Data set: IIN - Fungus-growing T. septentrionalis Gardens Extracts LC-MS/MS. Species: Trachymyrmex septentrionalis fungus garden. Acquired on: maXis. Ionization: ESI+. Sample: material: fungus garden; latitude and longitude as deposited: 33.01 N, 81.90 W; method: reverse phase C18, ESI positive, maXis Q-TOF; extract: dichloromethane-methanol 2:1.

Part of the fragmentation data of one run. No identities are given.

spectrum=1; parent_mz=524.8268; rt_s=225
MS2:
522.599 / 1.000
133.087 / 0.987
177.111 / 0.483
221.138 / 0.311
296.159 / 0.243
283.168 / 0.223
210.109 / 0.214
273.029 / 0.208
289.167 / 0.193
102.067 / 0.183
//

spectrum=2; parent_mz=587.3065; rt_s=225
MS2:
111.081 / 1.000
125.059 / 0.716
558.010 / 0.650
143.069 / 0.424
253.137 / 0.391
184.076 / 0.145
267.136 / 0.145
171.062 / 0.136
97.061 / 0.119
183.146 / 0.119
//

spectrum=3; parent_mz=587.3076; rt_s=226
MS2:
111.081 / 1.000
143.071 / 0.762
558.014 / 0.736
125.062 / 0.348
126.062 / 0.224
253.149 / 0.204
587.300 / 0.202
146.142 / 0.183
559.024 / 0.182
585.331 / 0.171
//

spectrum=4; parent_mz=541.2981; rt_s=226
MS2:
541.300 / 1.000
326.213 / 0.115
229.157 / 0.071
111.080 / 0.046
186.115 / 0.029
327.219 / 0.027
133.088 / 0.025
230.154 / 0.019
134.121 / 0.018
223.148 / 0.018
//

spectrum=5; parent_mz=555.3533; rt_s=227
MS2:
133.088 / 1.000
177.110 / 0.419
360.192 / 0.381
263.139 / 0.371
221.140 / 0.095
131.072 / 0.083
178.118 / 0.071
144.080 / 0.068
326.205 / 0.068
195.116 / 0.066
//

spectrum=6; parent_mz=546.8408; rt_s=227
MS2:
133.085 / 1.000
544.314 / 0.863
111.082 / 0.582
117.092 / 0.454
99.079 / 0.266
175.101 / 0.242
255.106 / 0.232
257.135 / 0.228
177.112 / 0.224
279.134 / 0.206
//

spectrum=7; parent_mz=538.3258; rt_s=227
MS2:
326.210 / 1.000
229.156 / 0.543
327.215 / 0.127
230.161 / 0.110
501.306 / 0.084
502.308 / 0.064
355.212 / 0.055
126.056 / 0.051
133.086 / 0.051
231.164 / 0.050
//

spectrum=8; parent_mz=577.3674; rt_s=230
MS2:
133.087 / 1.000
177.116 / 0.406
221.141 / 0.300
263.158 / 0.266
166.089 / 0.236
285.193 / 0.222
176.095 / 0.205
223.163 / 0.205
155.121 / 0.200
130.090 / 0.192
//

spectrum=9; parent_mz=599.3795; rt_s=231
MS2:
133.088 / 1.000
177.113 / 0.582
221.137 / 0.398
144.080 / 0.244
353.221 / 0.197
102.068 / 0.171
166.092 / 0.170
208.074 / 0.162
597.281 / 0.161
265.161 / 0.140
//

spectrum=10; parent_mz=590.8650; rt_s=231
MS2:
177.112 / 1.000
133.088 / 0.994
124.083 / 0.382
199.123 / 0.273
279.139 / 0.227
134.089 / 0.210
554.250 / 0.207
221.093 / 0.200
217.142 / 0.180
111.081 / 0.167
//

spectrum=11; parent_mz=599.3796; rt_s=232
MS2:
133.086 / 1.000
177.112 / 0.574
221.142 / 0.368
115.075 / 0.152
541.292 / 0.121
597.293 / 0.118
199.122 / 0.099
435.223 / 0.099
411.187 / 0.098
117.095 / 0.097
//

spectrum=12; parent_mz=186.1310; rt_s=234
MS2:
165.978 / 1.000
122.006 / 0.274
108.002 / 0.261
166.979 / 0.210
130.038 / 0.176
167.978 / 0.165
131.049 / 0.069
136.023 / 0.067
102.034 / 0.064
139.966 / 0.046
//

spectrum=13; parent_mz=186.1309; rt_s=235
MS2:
165.977 / 1.000
108.002 / 0.242
122.005 / 0.161
123.008 / 0.137
167.972 / 0.116
166.981 / 0.096
130.039 / 0.089
168.985 / 0.065
111.061 / 0.062
138.963 / 0.054
//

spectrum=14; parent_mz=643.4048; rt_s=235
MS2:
133.085 / 1.000
177.110 / 0.771
166.090 / 0.361
102.055 / 0.289
634.895 / 0.237
602.246 / 0.233
131.067 / 0.221
155.109 / 0.221
263.142 / 0.221
211.088 / 0.213
//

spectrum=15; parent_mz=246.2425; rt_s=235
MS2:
246.239 / 1.000
229.229 / 0.211
168.977 / 0.144
187.107 / 0.107
228.236 / 0.105
152.141 / 0.104
107.021 / 0.099
134.064 / 0.099
150.969 / 0.091
152.033 / 0.091
//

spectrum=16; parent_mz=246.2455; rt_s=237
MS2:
246.245 / 1.000
186.052 / 0.175
244.202 / 0.173
202.221 / 0.133
229.223 / 0.126
109.079 / 0.104
163.091 / 0.094
106.095 / 0.085
228.233 / 0.085
114.958 / 0.074
//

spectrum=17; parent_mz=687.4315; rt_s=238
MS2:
177.118 / 1.000
133.087 / 0.552
166.092 / 0.411
178.114 / 0.274
221.140 / 0.244
259.163 / 0.227
111.079 / 0.217
164.115 / 0.214
131.075 / 0.210
155.092 / 0.210
//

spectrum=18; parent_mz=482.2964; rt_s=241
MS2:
133.087 / 1.000
102.069 / 0.629
393.226 / 0.604
445.014 / 0.527
175.113 / 0.498
190.127 / 0.481
225.079 / 0.451
155.097 / 0.435
188.174 / 0.430
178.012 / 0.426
//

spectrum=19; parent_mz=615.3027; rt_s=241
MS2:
111.079 / 1.000
125.058 / 0.462
143.072 / 0.302
235.130 / 0.203
254.144 / 0.173
112.086 / 0.171
311.082 / 0.130
203.096 / 0.123
425.172 / 0.122
172.097 / 0.120
//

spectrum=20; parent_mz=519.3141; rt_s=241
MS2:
116.079 / 1.000
111.079 / 0.845
133.085 / 0.567
145.052 / 0.539
213.124 / 0.490
125.059 / 0.486
225.071 / 0.461
229.085 / 0.461
245.129 / 0.457
171.050 / 0.408
//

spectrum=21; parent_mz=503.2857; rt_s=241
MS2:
135.083 / 1.000
191.112 / 0.721
209.119 / 0.341
173.100 / 0.295
137.072 / 0.274
136.082 / 0.242
314.991 / 0.153
235.123 / 0.150
177.135 / 0.144
201.134 / 0.133
//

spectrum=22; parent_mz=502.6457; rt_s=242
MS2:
135.078 / 1.000
209.120 / 0.588
191.108 / 0.306
174.099 / 0.219
117.040 / 0.208
110.071 / 0.168
341.184 / 0.166
219.131 / 0.160
317.155 / 0.160
149.028 / 0.149
//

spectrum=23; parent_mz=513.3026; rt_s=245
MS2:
95.056 / 1.000
135.092 / 0.867
511.234 / 0.832
325.118 / 0.805
180.038 / 0.796
339.108 / 0.796
111.044 / 0.787
184.179 / 0.787
226.104 / 0.787
140.996 / 0.761
//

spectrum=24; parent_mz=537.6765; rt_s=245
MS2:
133.083 / 1.000
131.066 / 0.339
102.069 / 0.278
221.149 / 0.260
265.126 / 0.258
142.089 / 0.239
177.109 / 0.235
137.052 / 0.227
245.203 / 0.225
217.035 / 0.213
//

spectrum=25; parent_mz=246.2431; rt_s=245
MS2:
202.112 / 1.000
244.207 / 0.950
228.224 / 0.791
98.106 / 0.666
202.217 / 0.662
203.052 / 0.631
229.234 / 0.521
110.063 / 0.498
124.085 / 0.456
103.056 / 0.441
//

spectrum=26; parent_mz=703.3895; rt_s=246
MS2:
111.080 / 1.000
143.069 / 0.541
253.141 / 0.355
99.076 / 0.228
241.142 / 0.207
269.150 / 0.185
299.057 / 0.165
645.018 / 0.128
351.219 / 0.116
173.007 / 0.113
//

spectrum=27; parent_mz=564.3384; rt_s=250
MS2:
111.082 / 1.000
125.059 / 0.595
253.144 / 0.588
143.072 / 0.528
115.075 / 0.495
145.085 / 0.490
231.160 / 0.444
529.294 / 0.390
355.216 / 0.367
241.142 / 0.351
//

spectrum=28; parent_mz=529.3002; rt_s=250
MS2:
527.271 / 1.000
225.115 / 0.295
115.086 / 0.273
98.060 / 0.265
179.105 / 0.248
427.053 / 0.242
143.066 / 0.216
135.093 / 0.210
130.991 / 0.204
125.063 / 0.196
//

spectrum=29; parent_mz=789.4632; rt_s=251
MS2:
771.447 / 1.000
111.081 / 0.924
355.207 / 0.708
253.145 / 0.701
135.103 / 0.649
231.161 / 0.599
271.157 / 0.496
143.070 / 0.471
369.234 / 0.393
125.060 / 0.375
//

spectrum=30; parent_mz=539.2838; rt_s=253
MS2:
539.283 / 1.000
111.081 / 0.172
209.118 / 0.111
433.041 / 0.084
259.144 / 0.076
397.218 / 0.074
112.109 / 0.072
177.084 / 0.068
159.021 / 0.067
164.111 / 0.065
//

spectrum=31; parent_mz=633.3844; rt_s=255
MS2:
231.159 / 1.000
115.075 / 0.529
111.082 / 0.484
501.309 / 0.401
355.212 / 0.326
99.081 / 0.267
125.060 / 0.184
617.392 / 0.182
239.128 / 0.165
143.068 / 0.153
//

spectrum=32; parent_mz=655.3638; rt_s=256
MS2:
655.366 / 1.000
425.217 / 0.027
125.051 / 0.017
217.048 / 0.016
653.381 / 0.015
196.121 / 0.015
111.048 / 0.014
292.103 / 0.014
253.147 / 0.014
623.043 / 0.013
//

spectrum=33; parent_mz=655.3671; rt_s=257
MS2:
655.368 / 1.000
425.217 / 0.034
411.065 / 0.029
150.028 / 0.026
637.034 / 0.025
127.082 / 0.022
359.225 / 0.020
503.316 / 0.020
98.068 / 0.019
134.096 / 0.019
//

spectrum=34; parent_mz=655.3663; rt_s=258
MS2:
655.371 / 1.000
343.149 / 0.022
143.071 / 0.021
336.176 / 0.020
552.953 / 0.019
653.294 / 0.018
425.217 / 0.018
231.167 / 0.018
555.215 / 0.017
653.362 / 0.017
//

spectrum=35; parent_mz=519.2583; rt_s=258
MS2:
209.115 / 1.000
135.081 / 0.598
210.124 / 0.187
333.167 / 0.166
199.103 / 0.161
173.101 / 0.154
115.075 / 0.143
135.062 / 0.135
134.068 / 0.120
143.069 / 0.120
//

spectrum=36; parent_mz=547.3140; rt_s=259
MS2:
111.077 / 1.000
133.088 / 0.813
259.146 / 0.778
231.164 / 0.702
125.051 / 0.689
335.176 / 0.658
115.067 / 0.622
109.048 / 0.591
113.059 / 0.573
146.091 / 0.564
//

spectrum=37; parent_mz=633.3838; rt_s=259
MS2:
231.163 / 1.000
115.078 / 0.553
111.079 / 0.358
143.070 / 0.332
125.058 / 0.230
355.213 / 0.187
501.305 / 0.172
209.120 / 0.171
259.157 / 0.158
232.164 / 0.155
//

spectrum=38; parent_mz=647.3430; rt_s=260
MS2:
209.119 / 1.000
135.081 / 0.324
111.080 / 0.172
210.120 / 0.138
125.062 / 0.109
143.068 / 0.067
173.098 / 0.054
191.105 / 0.051
//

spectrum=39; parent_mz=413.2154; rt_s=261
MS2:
413.216 / 1.000
411.159 / 0.344
272.128 / 0.110
167.044 / 0.104
118.136 / 0.094
251.112 / 0.090
149.046 / 0.088
201.093 / 0.086
253.119 / 0.085
216.052 / 0.082
//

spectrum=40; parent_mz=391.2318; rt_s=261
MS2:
259.150 / 1.000
115.074 / 0.780
373.231 / 0.415
135.085 / 0.372
171.019 / 0.255
171.084 / 0.252
268.975 / 0.239
145.085 / 0.220
173.098 / 0.220
389.175 / 0.220
//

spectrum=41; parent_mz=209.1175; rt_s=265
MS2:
135.078 / 1.000
107.049 / 0.929
115.052 / 0.201
136.085 / 0.172
167.104 / 0.146
135.105 / 0.125
122.074 / 0.113
95.048 / 0.112
157.064 / 0.105
159.029 / 0.095
//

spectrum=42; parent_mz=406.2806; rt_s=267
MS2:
135.078 / 1.000
209.120 / 0.755
115.076 / 0.469
237.111 / 0.464
103.038 / 0.370
107.047 / 0.227
149.026 / 0.217
191.103 / 0.198
173.089 / 0.190
239.124 / 0.183
//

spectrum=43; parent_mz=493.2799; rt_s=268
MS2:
209.119 / 1.000
135.081 / 0.991
210.120 / 0.113
136.085 / 0.105
107.047 / 0.068
133.087 / 0.059
191.113 / 0.045
173.100 / 0.041
//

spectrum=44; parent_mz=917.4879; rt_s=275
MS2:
209.117 / 1.000
111.081 / 0.363
333.167 / 0.231
143.070 / 0.142
479.260 / 0.127
210.121 / 0.126
135.082 / 0.122
191.105 / 0.115
173.096 / 0.112
461.254 / 0.084
//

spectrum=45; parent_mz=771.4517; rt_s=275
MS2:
771.450 / 1.000
115.081 / 0.102
125.062 / 0.056
143.070 / 0.054
177.116 / 0.050
178.122 / 0.046
469.291 / 0.046
663.090 / 0.045
328.162 / 0.044
757.432 / 0.044
//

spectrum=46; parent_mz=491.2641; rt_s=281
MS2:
135.079 / 1.000
209.117 / 0.539
173.095 / 0.389
191.107 / 0.116
171.099 / 0.095
136.082 / 0.082
107.050 / 0.081
115.075 / 0.081
210.123 / 0.076
133.063 / 0.056
//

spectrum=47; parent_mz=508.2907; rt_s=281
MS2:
505.331 / 1.000
209.117 / 0.859
506.339 / 0.439
135.080 / 0.368
173.097 / 0.291
191.108 / 0.175
171.103 / 0.130
341.173 / 0.081
340.180 / 0.080
133.065 / 0.080
//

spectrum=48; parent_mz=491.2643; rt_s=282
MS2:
209.117 / 1.000
135.081 / 0.708
173.099 / 0.323
171.103 / 0.215
115.074 / 0.197
191.112 / 0.177
210.120 / 0.159
231.156 / 0.152
103.038 / 0.095
489.255 / 0.087
//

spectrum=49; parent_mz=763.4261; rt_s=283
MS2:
209.117 / 1.000
111.080 / 0.194
210.122 / 0.157
325.202 / 0.111
135.079 / 0.087
173.097 / 0.087
99.079 / 0.072
125.059 / 0.066
191.108 / 0.052
143.071 / 0.045
//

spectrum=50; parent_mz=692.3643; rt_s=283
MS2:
209.116 / 1.000
237.115 / 0.676
111.082 / 0.229
210.123 / 0.217
133.087 / 0.188
143.072 / 0.178
507.258 / 0.178
333.163 / 0.146
147.078 / 0.120
145.064 / 0.119
//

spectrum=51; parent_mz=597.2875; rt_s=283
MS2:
597.289 / 1.000
111.082 / 0.132
551.282 / 0.130
133.086 / 0.087
209.120 / 0.084
177.111 / 0.079
135.085 / 0.079
463.241 / 0.075
581.048 / 0.065
127.020 / 0.064
//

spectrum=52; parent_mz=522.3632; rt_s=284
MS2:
115.075 / 1.000
459.292 / 0.301
205.123 / 0.263
345.232 / 0.217
460.310 / 0.201
135.107 / 0.198
116.080 / 0.190
117.090 / 0.182
107.092 / 0.173
133.080 / 0.141
//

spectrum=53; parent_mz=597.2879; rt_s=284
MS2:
597.290 / 1.000
551.289 / 0.135
552.290 / 0.078
107.053 / 0.047
351.080 / 0.045
135.076 / 0.042
271.221 / 0.042
129.098 / 0.041
134.088 / 0.041
223.117 / 0.040
//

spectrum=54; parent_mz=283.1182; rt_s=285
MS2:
119.050 / 1.000
177.129 / 0.170
120.054 / 0.152
111.084 / 0.130
135.077 / 0.127
167.994 / 0.122
236.202 / 0.120
97.062 / 0.083
107.052 / 0.081
112.999 / 0.077
//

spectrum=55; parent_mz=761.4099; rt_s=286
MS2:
209.117 / 1.000
173.096 / 0.234
111.080 / 0.167
210.120 / 0.167
231.158 / 0.144
115.074 / 0.135
345.228 / 0.128
125.059 / 0.088
367.210 / 0.076
253.143 / 0.065
//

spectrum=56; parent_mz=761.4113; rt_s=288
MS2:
209.117 / 1.000
115.076 / 0.398
231.158 / 0.332
173.095 / 0.308
345.228 / 0.275
143.068 / 0.250
111.081 / 0.199
135.083 / 0.180
210.118 / 0.164
239.128 / 0.156
//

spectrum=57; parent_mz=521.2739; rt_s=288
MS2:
209.118 / 1.000
135.081 / 0.921
173.095 / 0.302
210.126 / 0.058
219.100 / 0.056
136.086 / 0.056
174.100 / 0.052
191.108 / 0.046
162.103 / 0.045
237.117 / 0.043
//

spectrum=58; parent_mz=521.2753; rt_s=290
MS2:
135.081 / 1.000
209.120 / 0.680
237.109 / 0.355
210.120 / 0.186
103.038 / 0.181
173.093 / 0.171
211.121 / 0.106
191.106 / 0.100
238.122 / 0.077
111.069 / 0.073
//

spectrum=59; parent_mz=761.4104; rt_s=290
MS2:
209.117 / 1.000
173.095 / 0.270
125.059 / 0.198
345.225 / 0.193
115.074 / 0.168
239.127 / 0.158
210.121 / 0.144
111.079 / 0.128
323.181 / 0.104
175.111 / 0.093
//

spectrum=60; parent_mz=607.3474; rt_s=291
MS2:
209.117 / 1.000
135.081 / 0.388
173.098 / 0.170
210.119 / 0.122
191.103 / 0.090
99.081 / 0.060
231.156 / 0.050
107.051 / 0.042
//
